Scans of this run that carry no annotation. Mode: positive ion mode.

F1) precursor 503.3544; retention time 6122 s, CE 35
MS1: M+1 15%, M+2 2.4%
peaks <- data.frame(mass = c(183.1991, 205.0644, 207.0892, 220.9683, 225.1795, 231.2938, 249.9465, 281.3008, 291.1364, 316.3906, 341.2061, 374.4273, 376.3411, 433.2766, 447.1298, 459.1537, 485.3208, 486.2630),
  RelativeIntensity = c(532, 1204, 875, 581, 533, 534, 630, 531, 923, 626, 777, 973, 681, 781, 1257, 600, 10000, 685))

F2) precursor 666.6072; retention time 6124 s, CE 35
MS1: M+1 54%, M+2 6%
peaks <- data.frame(mass = c(281.2962, 498.5013, 585.5362, 598.4401, 610.4096, 617.3771, 622.4403, 635.4951, 638.4262, 639.2130, 647.7536, 648.5267, 649.9458),
  RelativeIntensity = c(439, 597, 413, 900, 948, 934, 1134, 909, 804, 1109, 2520, 10000, 517))

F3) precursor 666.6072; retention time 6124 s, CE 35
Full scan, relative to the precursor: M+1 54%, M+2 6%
peaks <- data.frame(mass = c(331.9729, 356.3445, 389.1716, 406.8788, 415.3062, 509.2164, 549.5427, 579.4437, 594.0449, 598.2899, 600.6779, 607.4428, 620.8051, 625.4888, 639.5590, 648.5629, 649.5043, 650.3465),
  RelativeIntensity = c(515, 489, 1659, 1262, 602, 1115, 802, 718, 517, 682, 518, 602, 748, 561, 1460, 2822, 10000, 2070))

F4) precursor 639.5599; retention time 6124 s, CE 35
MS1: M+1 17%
peaks <- data.frame(mass = c(369.2701, 371.2561, 389.2416, 406.8400, 565.3011, 566.3946, 579.3699, 580.4504, 593.3511, 611.5878, 620.6593, 621.5246),
  RelativeIntensity = c(1591, 2053, 5425, 1350, 1824, 1814, 10000, 1929, 648, 3049, 906, 7769))

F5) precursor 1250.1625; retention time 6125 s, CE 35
peaks <- data.frame(mass = c(743.4630, 981.6941, 995.6804, 1013.4003, 1233.9224),
  RelativeIntensity = c(1534, 2089, 5596, 943, 10000))

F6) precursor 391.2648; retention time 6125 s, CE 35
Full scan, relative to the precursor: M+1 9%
peaks <- data.frame(mass = c(148.9737, 159.0706, 171.0457, 193.1135, 199.1950, 200.0062, 203.1586, 225.1386, 227.1895, 231.1975, 271.2811, 279.1121, 307.3384, 335.3889, 345.3647, 355.3140, 363.2393, 373.2847),
  RelativeIntensity = c(737, 849, 753, 607, 1060, 618, 777, 866, 618, 692, 656, 831, 877, 6040, 1085, 1193, 10000, 7383))

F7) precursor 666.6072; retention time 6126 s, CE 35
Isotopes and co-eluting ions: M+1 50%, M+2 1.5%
peaks <- data.frame(mass = c(305.0826, 328.9419, 399.2008, 469.2039, 488.4020, 502.4295, 526.1194, 550.5099, 603.3345, 606.3684, 607.5297, 609.4628, 622.8126, 631.6351, 634.6673, 638.0859, 647.9971, 648.7747),
  RelativeIntensity = c(1268, 1508, 1506, 939, 1131, 941, 1637, 1068, 1766, 2263, 942, 1066, 952, 3186, 1257, 1131, 10000, 9976))

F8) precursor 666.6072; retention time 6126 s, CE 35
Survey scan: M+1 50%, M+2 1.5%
peaks <- data.frame(mass = c(223.0127, 389.3185, 439.4464, 484.2831, 543.1012, 598.3191, 609.7056, 635.4717, 639.3862, 643.6324, 648.8354, 649.5513, 650.2011),
  RelativeIntensity = c(606, 1849, 1008, 445, 641, 2174, 445, 466, 1851, 446, 1885, 10000, 604))

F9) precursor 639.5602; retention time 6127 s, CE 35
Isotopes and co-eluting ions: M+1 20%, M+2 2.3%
peaks <- data.frame(mass = c(249.2863, 369.2897, 371.2758, 387.2889, 389.3078, 406.8724, 565.3807, 566.4556, 579.4091, 580.4433, 589.4941, 608.3229, 611.6545, 621.4520, 622.5521),
  RelativeIntensity = c(649, 1340, 2710, 634, 5566, 2852, 1525, 990, 6333, 998, 532, 608, 2988, 10000, 448))

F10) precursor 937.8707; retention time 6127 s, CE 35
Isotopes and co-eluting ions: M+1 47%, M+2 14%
peaks <- data.frame(mass = c(303.1402, 417.1861, 418.3802, 431.1359, 432.2253, 433.2320, 435.1350, 435.7830, 447.1882, 449.9462, 685.6305, 691.5820, 714.6983, 833.1072, 905.8498, 908.6348, 910.9868, 920.8187),
  RelativeIntensity = c(627, 10000, 1555, 3755, 1293, 1489, 2947, 854, 1176, 739, 1553, 1041, 848, 739, 552, 587, 590, 1177))

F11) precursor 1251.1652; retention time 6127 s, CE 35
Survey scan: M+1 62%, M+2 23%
peaks <- data.frame(mass = c(743.5857, 981.5988, 995.7782, 1233.9177),
  RelativeIntensity = c(1171, 2118, 5020, 10000))

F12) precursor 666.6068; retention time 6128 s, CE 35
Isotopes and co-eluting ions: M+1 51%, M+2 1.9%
peaks <- data.frame(mass = c(233.2283, 283.2950, 389.3764, 407.1983, 445.3417, 457.4813, 481.4074, 554.6454, 583.0554, 600.6652, 609.4675, 625.8082, 635.6279, 639.3797, 648.8552, 649.5880, 650.5342, 657.9088),
  RelativeIntensity = c(770, 862, 4358, 865, 1062, 1204, 1030, 721, 915, 1790, 1481, 2008, 1000, 1398, 4060, 10000, 2489, 1600))

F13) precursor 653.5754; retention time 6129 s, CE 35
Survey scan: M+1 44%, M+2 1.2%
peaks <- data.frame(mass = c(201.0605, 215.1087, 219.1338, 229.1038, 233.0248, 271.1849, 272.2081, 273.2289, 333.2938, 355.3666, 369.2318, 371.3162, 383.4034, 389.2883, 401.2366, 407.1055, 634.8937, 635.6514),
  RelativeIntensity = c(2620, 2335, 1005, 1771, 894, 1677, 1329, 1042, 1214, 2339, 1587, 1344, 10000, 2225, 3425, 1172, 4028, 4863))

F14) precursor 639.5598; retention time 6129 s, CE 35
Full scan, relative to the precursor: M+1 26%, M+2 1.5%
peaks <- data.frame(mass = c(189.1409, 369.3170, 371.3441, 373.3384, 387.3693, 389.3263, 406.9203, 430.0312, 565.3859, 566.2366, 579.3984, 580.4025, 603.4973, 607.3598, 611.6078, 621.4634, 622.3428),
  RelativeIntensity = c(553, 501, 1600, 532, 534, 5269, 3579, 482, 795, 1118, 4077, 1224, 422, 1100, 3867, 10000, 440))

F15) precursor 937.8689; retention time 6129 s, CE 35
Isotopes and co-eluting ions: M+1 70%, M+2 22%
peaks <- data.frame(mass = c(341.4211, 417.1752, 418.2036, 431.0864, 432.1249, 435.4115, 439.0771, 447.3834, 448.9830, 449.9241, 685.5950, 692.3395, 782.8394, 827.1423, 845.9452, 874.5613, 875.7598, 920.7153),
  RelativeIntensity = c(632, 10000, 3984, 7158, 1340, 1766, 714, 801, 1173, 632, 1682, 589, 635, 588, 631, 549, 755, 1556))

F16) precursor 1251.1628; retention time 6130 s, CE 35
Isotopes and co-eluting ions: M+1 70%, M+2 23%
peaks <- data.frame(mass = c(743.5522, 981.7141, 995.7964, 1013.5841, 1233.9082),
  RelativeIntensity = c(888, 1805, 4937, 745, 10000))

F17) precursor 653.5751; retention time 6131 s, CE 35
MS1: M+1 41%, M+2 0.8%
peaks <- data.frame(mass = c(201.0537, 215.1417, 229.0641, 271.1771, 273.1526, 333.3660, 341.2997, 355.3396, 371.3885, 383.3407, 389.4114, 401.2065, 406.7119, 443.3754, 521.1440, 599.4792, 634.9742, 635.6804),
  RelativeIntensity = c(2367, 1718, 1121, 1262, 1183, 1242, 1180, 1321, 1039, 10000, 1904, 3459, 1076, 1003, 1261, 878, 3416, 4146))

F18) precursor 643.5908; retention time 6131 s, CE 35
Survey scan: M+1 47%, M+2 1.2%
peaks <- data.frame(mass = c(225.1199, 290.7457, 373.2490, 413.1824, 433.2835, 439.9526, 512.3832, 515.1380, 574.0724, 577.4741, 582.8251, 584.5280, 595.3909, 599.2564, 612.8989, 623.5504, 626.4197, 627.4209),
  RelativeIntensity = c(847, 626, 950, 738, 1022, 1174, 662, 737, 626, 693, 744, 1296, 923, 663, 1572, 808, 10000, 5039))

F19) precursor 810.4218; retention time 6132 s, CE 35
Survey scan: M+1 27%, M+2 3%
peaks <- data.frame(mass = c(388.3125, 493.3174, 550.4032, 568.2859, 735.4971, 792.4639),
  RelativeIntensity = c(613, 1125, 503, 10000, 853, 589))

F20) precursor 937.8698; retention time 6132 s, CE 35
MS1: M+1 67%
peaks <- data.frame(mass = c(294.2943, 417.1770, 418.1576, 431.1319, 435.1300, 436.3206, 482.7262, 625.2877, 685.7718, 686.8744, 892.6141, 920.4808),
  RelativeIntensity = c(699, 10000, 1271, 3528, 936, 782, 525, 643, 694, 731, 703, 724))

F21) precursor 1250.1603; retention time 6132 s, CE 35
peaks <- data.frame(mass = c(504.0765, 557.4276, 743.6023, 760.2454, 771.8032, 981.8579, 995.7997, 997.0848, 999.7155, 1093.8115, 1204.8054, 1220.7170, 1231.4496, 1233.6545, 1234.3226),
  RelativeIntensity = c(820, 739, 1241, 2664, 1493, 913, 5781, 654, 903, 987, 1829, 1660, 1075, 8574, 10000))

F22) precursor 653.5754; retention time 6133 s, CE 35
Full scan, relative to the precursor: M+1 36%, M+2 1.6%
peaks <- data.frame(mass = c(201.0139, 204.9317, 214.9952, 219.0588, 271.1389, 272.1119, 273.1259, 299.2522, 341.1816, 355.3301, 369.2513, 371.3947, 383.2691, 389.3096, 401.3283, 521.1599, 634.7662, 635.6910),
  RelativeIntensity = c(1431, 846, 1715, 1565, 1614, 843, 1146, 958, 1461, 2203, 2058, 1306, 10000, 1713, 2563, 1636, 3857, 5786))

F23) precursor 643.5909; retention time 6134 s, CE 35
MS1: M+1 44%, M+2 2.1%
peaks <- data.frame(mass = c(336.4063, 371.0690, 389.1304, 391.1033, 446.3925, 515.4127, 516.4009, 518.5673, 561.4594, 577.5122, 581.4822, 595.2520, 598.8977, 599.7977, 608.1916, 609.0347, 626.4630, 627.3127),
  RelativeIntensity = c(1224, 898, 1152, 1223, 1869, 2130, 1028, 996, 898, 1608, 2114, 2952, 1855, 1417, 964, 898, 10000, 5303))

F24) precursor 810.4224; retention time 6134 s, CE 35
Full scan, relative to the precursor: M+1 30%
peaks <- data.frame(mass = c(493.3770, 550.3959, 568.2995, 580.3271, 735.5553, 792.5644),
  RelativeIntensity = c(811, 562, 10000, 500, 773, 549))

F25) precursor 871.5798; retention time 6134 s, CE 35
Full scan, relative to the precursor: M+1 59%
peaks <- data.frame(mass = c(533.4210, 534.4238, 535.4868, 592.5688, 593.5166, 594.4307, 595.3922),
  RelativeIntensity = c(3030, 4761, 794, 1030, 7710, 10000, 1917))

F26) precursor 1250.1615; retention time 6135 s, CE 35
peaks <- data.frame(mass = c(491.2032, 692.4379, 693.7459, 743.4757, 760.7354, 981.6555, 995.7585, 1015.1208, 1085.2419, 1214.7905, 1232.2581, 1234.0020, 1235.9116),
  RelativeIntensity = c(543, 612, 828, 2866, 612, 958, 10000, 1024, 1738, 1368, 695, 9087, 889))

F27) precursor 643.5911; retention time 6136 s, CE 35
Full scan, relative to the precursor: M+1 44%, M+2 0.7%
peaks <- data.frame(mass = c(307.0750, 328.2645, 377.1140, 487.5361, 559.2226, 561.5554, 570.2502, 570.8597, 574.1794, 594.2650, 598.5253, 599.3078, 601.5781, 608.0842, 613.3250, 626.4371, 627.4429, 628.5901),
  RelativeIntensity = c(2175, 1729, 2201, 1406, 2186, 2037, 1729, 1486, 1882, 1804, 1796, 1938, 2676, 3276, 2495, 10000, 5679, 1724))

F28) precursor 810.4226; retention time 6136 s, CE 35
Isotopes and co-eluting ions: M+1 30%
peaks <- data.frame(mass = c(388.3596, 431.4783, 493.3061, 501.6075, 550.3169, 567.6909, 568.4478, 580.4166, 735.4825, 792.6592),
  RelativeIntensity = c(640, 462, 1048, 402, 568, 1219, 10000, 474, 930, 602))

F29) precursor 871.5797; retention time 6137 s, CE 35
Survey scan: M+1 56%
peaks <- data.frame(mass = c(533.5345, 534.4026, 535.4605, 592.4972, 593.4394, 594.4048, 595.4709),
  RelativeIntensity = c(3513, 4099, 858, 1041, 6396, 10000, 1794))

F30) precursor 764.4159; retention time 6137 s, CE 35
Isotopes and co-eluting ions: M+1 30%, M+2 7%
peaks <- data.frame(mass = c(364.3367, 392.2554, 433.3806, 443.3168, 461.1794, 500.3820, 518.4335, 519.5419, 536.4832, 584.4418, 594.3730, 612.4864, 643.5496, 671.4589, 688.9208, 689.5782, 745.7849, 746.6060),
  RelativeIntensity = c(1015, 10000, 1209, 882, 3303, 1328, 3796, 815, 777, 785, 929, 4561, 1011, 1632, 2247, 8457, 1959, 6685))

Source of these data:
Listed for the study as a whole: Petroselinum crispum, blank sample
Mass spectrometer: LTQ-FT (Thermo Fisher Scientific)
This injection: organism: Petroselinum crispum; cultivar: Paramount; treatment: cultivation shelf grown, 34S labeled
Title: LC-MS analysis of parsley
Accession: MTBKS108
